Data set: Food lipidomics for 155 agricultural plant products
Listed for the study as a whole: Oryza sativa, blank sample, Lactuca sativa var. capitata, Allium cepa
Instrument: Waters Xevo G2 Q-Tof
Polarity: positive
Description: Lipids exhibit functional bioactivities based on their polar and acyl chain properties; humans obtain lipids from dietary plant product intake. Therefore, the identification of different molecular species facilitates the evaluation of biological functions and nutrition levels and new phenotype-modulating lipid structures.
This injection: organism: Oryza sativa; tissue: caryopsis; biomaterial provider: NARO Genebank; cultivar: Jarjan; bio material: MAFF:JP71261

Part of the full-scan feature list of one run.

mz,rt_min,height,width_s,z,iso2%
169.1223,0.49,6.3e2,2,-,-
349.1957,0.49,6.2e2,3,-,-
177.0559,0.50,1.5e3,3,-,-
197.1211,0.50,7.7e2,4,-,-
193.1484,0.50,7.6e2,5,-,-
165.0914,0.50,6.0e2,3,-,-
309.2090,0.50,1.1e3,2,-,-
274.1662,0.50,8.6e2,4,-,-
269.1787,0.51,9.3e2,2,-,-
269.2422,0.51,6.6e2,2,-,-
119.0904,0.51,1.2e3,1,-,-
253.1468,0.51,8.7e2,2,-,-
171.1548,0.51,8.5e2,2,-,-
283.1650,0.51,6.8e2,2,-,-
318.1897,0.51,8.8e2,3,-,-
246.1385,0.51,8.2e2,2,-,-
243.1263,0.51,7.9e2,2,-,-
223.1022,0.51,7.2e2,3,-,-
239.1671,0.51,6.2e2,4,-,-
251.1291,0.51,6.0e2,4,-,-
137.0987,0.52,8.2e2,6,-,-
179.1101,0.52,7.6e2,3,-,-
151.0986,0.52,7.2e2,3,-,-
235.1683,0.52,6.7e2,2,-,-
255.1611,0.52,1.2e3,5,-,-
225.1131,0.52,8.7e2,3,-,-
177.0587,0.52,7.0e2,2,-,-
197.1172,0.53,9.6e2,7,-,-
129.1015,0.53,6.7e2,3,-,-
253.1423,0.53,7.7e2,2,-,-
129.1045,0.53,7.5e2,2,-,-
181.0938,0.53,6.8e2,1,-,-
245.1370,0.53,6.1e2,2,-,-
237.1509,0.54,1.1e3,3,-,-
113.0614,0.54,5.9e2,3,-,-
229.1442,0.54,1.5e3,12,-,-
288.1825,0.54,1.2e3,8,-,-
103.9572,0.54,9.4e2,6,-,-
244.1569,0.54,9.1e2,4,-,-
239.1273,0.54,9.1e2,4,-,-
318.1870,0.54,8.9e2,1,-,-
195.1000,0.55,8.2e2,3,-,-
167.1104,0.55,7.8e2,3,-,-
119.0884,0.55,7.8e2,6,-,-
229.1475,0.55,1.3e3,3,-,-
139.0510,0.55,1.1e3,2,-,-
251.1265,0.55,7.3e2,6,-,-
229.1093,0.55,7.0e2,8,-,-
135.0999,0.55,6.9e2,1,-,-
278.1657,0.55,6.0e2,7,-,-
228.1272,0.55,6.0e2,3,-,-
170.1306,0.56,1.3e3,2,-,-
190.9552,0.56,1.1e3,3,-,-
153.0945,0.56,9.1e2,1,-,-
271.1602,0.56,8.2e2,3,-,-
157.0900,0.56,8.7e2,2,-,-
179.1073,0.56,7.4e2,7,-,-
255.1240,0.56,6.3e2,3,-,-
227.2019,0.56,6.1e2,4,-,-
285.1788,0.56,6.1e2,2,-,-
276.1561,0.57,7.8e2,2,-,-
249.2069,0.57,1.3e3,2,-,-
263.1640,0.57,1.1e3,2,-,-
215.1246,0.57,9.3e2,2,-,-
271.1912,0.57,8.4e2,2,-,-
223.1318,0.58,6.7e2,3,-,-
218.1415,0.58,6.6e2,4,-,-
130.1591,0.58,6.3e2,7,-,-
260.1502,0.58,1.4e3,12,-,-
213.1127,0.58,1.2e3,5,-,-
139.0544,0.58,1.1e3,1,-,-
248.1550,0.58,9.5e2,2,-,-
127.0816,0.58,7.5e2,3,-,-
274.1613,0.58,6.0e2,3,-,-
225.1122,0.59,1.3e3,3,-,-
197.1199,0.59,1.2e3,6,-,-
267.1607,0.59,8.8e2,4,-,-
239.1585,0.59,7.5e2,3,-,-
139.0471,0.59,1.3e3,4,-,-
209.1177,0.59,1.1e3,7,-,-
205.0863,0.59,1.0e3,6,-,-
171.1501,0.59,7.8e2,6,-,-
253.1788,0.59,7.8e2,11,-,-
197.1549,0.59,7.5e2,7,-,-
194.1197,0.59,6.0e2,3,-,-
199.0964,0.60,9.2e2,7,-,-
185.0819,0.60,7.2e2,8,-,-
253.1830,0.60,6.4e2,4,-,-
199.1716,0.61,1.1e3,1,-,-
241.1466,0.61,8.7e2,4,-,-
129.0947,0.61,7.2e2,2,-,-
195.1043,0.61,6.9e2,4,-,-
146.9794,0.62,1.4e3,4,-,-
243.1300,0.62,8.4e2,3,-,-
271.1554,0.62,6.9e2,6,-,-
293.1779,0.62,6.2e2,4,-,-
269.1360,0.62,1.1e3,5,-,-
262.1628,0.62,9.4e2,6,-,-
115.0775,0.62,8.0e2,4,-,-
225.1917,0.62,7.5e2,5,-,-
269.1835,0.62,7.1e2,3,-,-
223.1696,0.62,6.7e2,4,-,-
228.1995,0.63,1.2e3,3,-,-
273.1697,0.63,6.0e2,5,-,-
245.1416,0.63,8.0e2,2,-,-
225.1076,0.63,6.9e2,4,-,-
115.0749,0.64,1.0e3,3,-,-
157.0930,0.64,6.2e2,4,-,-
185.1183,0.65,1.1e3,15,-,-
302.1952,0.65,8.1e2,5,-,-
129.1045,0.65,6.6e2,8,-,-
269.2474,0.65,1.3e3,10,-,-
239.1518,0.65,7.7e2,5,-,-
288.1830,0.66,1.0e3,1,-,-
243.1226,0.66,8.8e2,2,-,-
195.1054,0.66,7.5e2,2,-,-
211.0928,0.66,6.9e2,5,-,-
147.9328,0.66,1.7e3,32,-,-
255.1590,0.66,1.4e3,3,-,-
230.1531,0.66,7.6e2,2,-,-
225.1505,0.66,6.5e2,3,-,-
281.1375,0.66,6.2e2,5,-,-
239.1326,0.66,7.0e2,2,-,-
199.1006,0.66,6.5e2,4,-,-
271.1513,0.66,6.0e2,4,-,-
253.1422,0.67,9.5e2,2,-,-
274.1662,0.67,7.8e2,7,-,-
255.1269,0.67,7.6e2,3,-,-
283.1508,0.67,5.9e2,3,-,-
171.1468,0.67,1.3e3,4,-,-
201.1141,0.67,1.1e3,10,-,-
234.1367,0.67,9.0e2,2,-,-
245.1366,0.67,8.3e2,2,-,-
221.1554,0.67,8.3e2,4,-,-
151.0996,0.67,6.2e2,5,-,-
156.1099,0.67,6.0e2,2,-,-
197.1211,0.68,8.3e2,2,-,-
293.2088,0.68,7.3e2,3,-,-
169.1231,0.68,7.2e2,6,-,-
246.1696,0.69,1.1e3,5,-,-
209.1172,0.69,1.0e3,2,-,-
260.1527,0.69,7.6e2,2,-,-
304.1786,0.69,6.6e2,1,-,-
274.1607,0.69,6.0e2,4,-,-
229.1461,0.69,1.2e3,3,-,-
153.0921,0.69,1.1e3,12,-,-
211.1660,0.70,7.3e2,2,-,-
193.1466,0.70,5.9e2,6,-,-
213.1490,0.70,9.4e2,4,-,-
231.1229,0.70,6.1e2,5,-,-
197.1172,0.71,9.2e2,2,-,-
239.1674,0.71,6.9e2,2,-,-
135.1042,0.71,6.8e2,1,-,-
267.1560,0.71,1.6e3,4,-,-
255.1606,0.71,1.5e3,3,-,-
239.1269,0.71,9.3e2,3,-,-
139.0782,0.71,8.5e2,6,-,-
271.1581,0.71,6.2e2,2,-,-
269.1756,0.72,8.2e2,5,-,-
267.1486,0.72,7.0e2,5,-,-
251.1309,0.72,6.6e2,6,-,-
232.1570,0.72,5.9e2,3,-,-
129.1005,0.72,6.7e2,5,-,-
253.1448,0.73,1.6e3,4,-,-
115.0761,0.73,1.0e3,3,-,-
181.0874,0.73,8.4e2,2,-,-
283.1558,0.73,8.4e2,5,-,-
179.1080,0.73,6.7e2,2,-,-
137.0946,0.73,9.7e2,3,-,-
139.0518,0.73,9.2e2,6,-,-
251.1884,0.74,1.1e3,3,-,-
163.1352,0.74,7.7e2,3,-,-
211.0963,0.74,7.5e2,1,-,-
215.1317,0.74,6.2e2,2,-,-
213.1534,0.74,6.0e2,3,-,-
293.1776,0.74,6.5e2,2,-,-
121.1038,0.74,6.4e2,2,-,-
260.1448,0.75,1.1e3,2,-,-
227.2051,0.75,1.1e3,2,-,-
304.1793,0.75,7.1e2,4,-,-
181.1229,0.75,6.8e2,4,-,-
269.1460,0.75,6.7e2,3,-,-
201.1120,0.75,1.4e3,4,-,-
288.1803,0.75,1.2e3,3,-,-
209.1207,0.75,1.1e3,8,-,-
315.1942,0.75,1.1e3,3,-,-
157.0877,0.76,1.1e3,10,-,-
241.1061,0.76,1.1e3,2,-,-
267.1546,0.76,1.1e3,2,-,-
205.0858,0.76,9.9e2,4,-,-
239.1315,0.76,8.2e2,2,-,-
130.1613,0.76,6.4e2,3,-,-
239.2017,0.76,6.0e2,1,-,-
213.1479,0.77,1.2e3,3,-,-
231.1573,0.77,9.9e2,1,-,-
267.1431,0.77,6.0e2,2,-,-
246.1672,0.77,9.3e2,2,-,-
127.0768,0.77,8.2e2,3,-,-
391.2808,0.77,7.5e2,3,-,-
215.1684,0.77,7.4e2,4,-,-
179.1072,0.77,7.2e2,3,-,-
257.1359,0.77,6.3e2,3,-,-
165.0925,0.77,6.2e2,4,-,-
245.1399,0.77,9.9e2,9,-,-
223.1348,0.77,9.0e2,6,-,-
193.1242,0.77,8.1e2,3,-,-
253.1461,0.78,8.9e2,3,-,-
274.1659,0.79,1.1e3,2,-,-
139.0532,0.79,1.1e3,2,-,-
151.1083,0.79,1.0e3,1,-,-
237.1493,0.79,8.3e2,3,-,-
262.1700,0.79,7.1e2,4,-,-
267.1597,0.79,6.9e2,2,-,-
203.0960,0.79,6.0e2,3,-,-
239.1284,0.79,1.2e3,2,-,-
243.1208,0.79,9.7e2,4,-,-
151.0981,0.79,8.4e2,2,-,-
271.1933,0.79,6.6e2,3,-,-
269.2128,0.79,6.5e2,2,-,-
190.9594,0.80,1.3e3,12,-,-
272.1564,0.80,1.1e3,2,-,-
171.1503,0.80,1.5e3,8,-,-
187.1269,0.80,1.0e3,3,-,-
199.1661,0.80,1.0e3,2,-,-
253.1816,0.80,9.2e2,5,-,-
243.1258,0.80,7.7e2,5,-,-
197.1547,0.80,7.6e2,7,-,-
251.1281,0.80,7.3e2,11,-,-
199.0938,0.80,6.3e2,2,-,-
199.1700,0.80,9.3e2,8,-,-
271.1552,0.80,9.2e2,4,-,-
262.1639,0.80,8.9e2,3,-,-
239.1624,0.80,8.4e2,4,-,-
129.1282,0.80,8.3e2,6,-,-
251.1634,0.80,7.7e2,2,-,-
267.1186,0.80,7.0e2,4,-,-
255.1937,0.80,6.9e2,2,-,-
330.2678,0.80,6.7e2,4,-,-
111.1168,0.80,6.4e2,3,-,-
113.0596,0.80,6.3e2,4,-,-
229.1433,0.81,1.6e3,8,-,-
195.1421,0.81,1.0e3,4,-,-
187.0980,0.81,6.4e2,3,-,-
169.1263,0.81,5.9e2,1,-,-
288.1816,0.81,1.2e3,1,-,-
318.1929,0.81,7.6e2,18,-,-
221.1183,0.81,7.0e2,3,-,-
205.0899,0.82,1.2e3,3,-,-
228.1344,0.82,6.6e2,2,-,-
157.0889,0.82,1.2e3,1,-,-
213.1495,0.82,1.2e3,17,-,-
295.2266,0.82,1.2e3,7,-,-
244.1562,0.82,1.1e3,12,-,-
269.2449,0.82,7.0e2,2,-,-
255.1231,0.83,8.4e2,2,-,-
213.1829,0.83,7.7e2,2,-,-
155.1084,0.83,1.8e3,33,1,-
251.1828,0.83,1.2e3,2,-,-
141.0916,0.83,9.9e2,8,-,-
199.1764,0.83,9.4e2,2,-,-
181.1205,0.83,8.7e2,3,-,-
165.0946,0.84,9.7e2,3,-,-
391.2816,0.84,8.3e2,5,-,-
269.1760,0.84,7.2e2,4,-,-
199.1358,0.84,6.5e2,2,-,-
197.1582,0.84,9.1e2,2,-,-
185.0802,0.84,9.0e2,3,-,-
139.0496,0.84,8.6e2,4,-,-
248.1525,0.84,1.1e3,1,-,-
246.1686,0.84,9.4e2,2,-,-
344.2143,0.84,7.3e2,1,-,-
187.1013,0.84,7.1e2,4,-,-
213.1142,0.85,1.3e3,16,-,-
188.9601,0.86,1.4e3,15,-,-
269.1722,0.86,9.6e2,4,-,-
130.1589,0.86,8.0e2,1,-,-
271.1886,0.86,6.8e2,2,-,-
235.1274,0.86,6.7e2,2,-,-
297.2413,0.86,5.9e2,3,-,-
185.1188,0.86,1.2e3,7,-,-
244.1587,0.86,1.1e3,4,-,-
227.2016,0.86,1.1e3,15,-,-
165.0918,0.86,9.1e2,5,-,-
251.1689,0.86,8.3e2,7,-,-
207.1578,0.86,7.0e2,3,-,-
209.1173,0.87,1.1e3,6,-,-
139.0564,0.87,9.3e2,2,-,-
269.1448,0.87,8.4e2,2,-,-
227.1977,0.87,8.4e2,2,-,-
127.0773,0.87,6.8e2,1,-,-
121.1012,0.87,6.6e2,2,-,-
179.1030,0.87,6.0e2,2,-,-
170.1298,0.87,1.4e3,17,-,-
243.1220,0.87,8.5e2,5,-,-
179.1094,0.87,8.1e2,3,-,-
197.1553,0.87,7.2e2,1,-,-
101.0605,0.87,7.1e2,3,-,-
295.1929,0.87,5.9e2,3,-,-
225.1503,0.87,7.4e2,4,-,-
229.1080,0.87,6.4e2,1,-,-
146.9853,0.88,1.0e3,1,-,-
171.1051,0.88,9.9e2,5,-,-
137.0959,0.88,9.8e2,2,-,-
221.1222,0.88,9.5e2,3,-,-
213.1110,0.88,9.1e2,4,-,-
272.1461,0.88,6.3e2,3,-,-
199.1726,0.88,5.9e2,3,-,-
229.1464,0.88,1.2e3,3,-,-
391.2869,0.88,9.7e2,3,-,-
187.0956,0.88,7.9e2,2,-,-
228.1996,0.89,1.5e3,4,-,-
244.1540,0.89,1.2e3,13,-,-
225.1127,0.89,1.1e3,7,-,-
169.1210,0.89,6.8e2,5,-,-
311.1820,0.89,7.6e2,2,-,-
269.1397,0.89,7.4e2,4,-,-
195.1398,0.90,1.3e3,2,-,-
267.1540,0.90,9.2e2,3,-,-
281.1381,0.90,8.3e2,4,-,-
239.1600,0.90,5.9e2,2,-,-
215.1306,0.90,9.2e2,4,-,-
212.1370,0.90,7.6e2,4,-,-
155.0720,0.90,7.1e2,8,-,-
195.1238,0.90,6.3e2,2,-,-
111.0823,0.91,1.2e3,2,-,-
197.1172,0.91,1.0e3,10,-,-
285.1712,0.91,1.0e3,2,-,-
129.1066,0.91,7.1e2,3,-,-
318.1808,0.91,6.6e2,3,-,-
269.1790,0.92,8.5e2,4,-,-
137.0983,0.92,6.6e2,6,-,-
256.1580,0.92,6.3e2,4,-,-
239.1286,0.92,1.6e3,5,-,-
229.1415,0.92,1.4e3,3,-,-
274.1681,0.92,8.1e2,2,-,-
241.1404,0.93,1.5e3,4,-,-
245.1429,0.93,1.3e3,4,-,-
170.1318,0.93,1.1e3,3,-,-
272.1552,0.93,7.6e2,5,-,-
255.1606,0.93,1.7e3,12,-,-
185.1137,0.94,1.0e3,3,-,-
297.2067,0.94,7.2e2,2,-,-
195.1386,0.94,1.0e3,3,-,-
255.1963,0.94,7.2e2,2,-,-
201.1190,0.94,7.1e2,3,-,-
297.2453,0.94,6.9e2,3,-,-
197.1534,0.94,6.5e2,6,-,-
171.1493,0.94,1.4e3,10,-,-
283.1567,0.94,9.9e2,3,-,-
205.0859,0.95,1.6e3,10,-,-
201.1112,0.95,1.0e3,3,-,-
243.1265,0.95,6.5e2,3,-,-
304.1715,0.95,6.1e2,4,-,-
215.1660,0.95,6.0e2,9,-,-
185.0820,0.95,1.1e3,1,-,-
297.2377,0.95,8.2e2,3,-,-
269.1334,0.96,9.1e2,4,-,-
173.0785,0.96,8.1e2,3,-,-
248.1598,0.96,7.8e2,2,-,-
211.0930,0.96,1.1e3,2,-,-
185.1175,0.96,1.1e3,12,-,-
139.1139,0.96,9.2e2,1,-,-
251.1624,0.96,9.0e2,2,-,-
245.1368,0.96,8.2e2,1,-,-
239.2070,0.96,7.0e2,2,-,-
129.1022,0.97,8.6e2,8,-,-
169.1260,0.97,8.1e2,5,-,-
225.1097,0.97,8.1e2,2,-,-
241.1437,0.97,8.3e2,2,-,-
193.1542,0.97,6.2e2,1,-,-
253.1438,0.97,1.2e3,13,-,-
139.0503,0.97,1.2e3,6,-,-
171.1011,0.97,1.1e3,7,-,-
195.1042,0.97,6.6e2,2,-,-
157.0886,0.98,1.4e3,11,-,-
190.9569,0.98,1.2e3,3,-,-
295.2198,0.98,8.1e2,1,-,-
125.0973,0.98,7.0e2,1,-,-
255.1201,0.98,6.8e2,8,-,-
225.1904,0.98,6.5e2,5,-,-
123.1179,0.98,8.1e2,1,-,-
229.1447,0.99,1.5e3,7,-,-
190.9587,0.99,1.3e3,3,-,-
269.2474,0.99,1.2e3,12,-,-
197.1196,0.99,1.1e3,3,-,-
297.2497,0.99,8.8e2,1,-,-
274.1652,0.99,7.8e2,5,-,-
288.1859,0.99,1.0e3,3,-,-
209.1192,0.99,1.0e3,5,-,-
245.1393,0.99,9.1e2,5,-,-
137.0958,0.99,8.7e2,5,-,-
121.1040,0.99,7.0e2,2,-,-
243.1238,1.00,8.8e2,2,-,-
188.9571,1.00,1.1e3,5,-,-
181.1247,1.00,6.5e2,10,-,-
241.1466,1.00,9.2e2,4,-,-
255.1240,1.00,7.5e2,2,-,-
337.2344,1.01,1.2e3,4,-,-
127.0747,1.01,1.1e3,4,-,-
199.0978,1.01,6.6e2,7,-,-
